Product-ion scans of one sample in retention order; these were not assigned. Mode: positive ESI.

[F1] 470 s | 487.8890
strong (>30%): 487.889
medium (5-30%): 401.167 419.177 428.815
weak (<5%): 150.091 383.156 424.183 442.193 447.250

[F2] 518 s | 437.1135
strong (>30%): 337.179 419.103 437.113
medium (5-30%): 301.202 339.176 355.189
weak (<5%): 303.218

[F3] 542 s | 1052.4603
strong (>30%): 1052.459
medium (5-30%): 91.950 209.128 228.002 230.000 386.207 409.208 420.192 464.118 775.716

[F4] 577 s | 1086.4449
strong (>30%): 420.191 1086.443
medium (5-30%): 150.091 229.999 243.113 308.160 386.207 417.213 498.102 953.475

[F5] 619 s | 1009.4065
strong (>30%): 209.128 466.116
medium (5-30%): 181.133 230.000 243.134 268.129 391.197 409.208 465.121 549.153

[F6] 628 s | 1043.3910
strong (>30%): 243.113 500.100
medium (5-30%): 120.081 215.118 230.000 243.134 268.129 391.197 409.208 583.137

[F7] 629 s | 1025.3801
strong (>30%): 215.118 230.000 243.113 268.129 500.100
medium (5-30%): 120.081 187.123 243.134 391.198 409.208

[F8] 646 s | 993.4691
strong (>30%): 308.160 326.171 420.191 439.255 993.468
medium (5-30%): 150.091 215.118 243.113 295.165 975.458

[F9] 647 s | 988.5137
strong (>30%): 251.139 417.213
medium (5-30%): 140.107 168.102 334.176 420.191 503.228

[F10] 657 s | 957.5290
strong (>30%): 386.207
medium (5-30%): 150.091 181.133 209.128 268.129 271.165 295.165 437.239 469.244

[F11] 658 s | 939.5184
strong (>30%): 209.128 386.207
medium (5-30%): 150.091 181.133 268.129 271.165 292.165 295.165 437.239 469.244

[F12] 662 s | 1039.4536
strong (>30%): 308.160 326.171 439.255 466.115
medium (5-30%): 167.081 181.133 209.128 230.000 464.117 465.121

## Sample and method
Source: Cyanobacteria
Instrument: Q Exactive
Preparation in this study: Crude extract, SPE fractions and purified compound analysed by UHR-MS/MS on a Q Exactive at 140k resolution.
Method: Q Exactive, 140k resolution
Project: MS/MS screening of Rivulariapeptolide Extracts
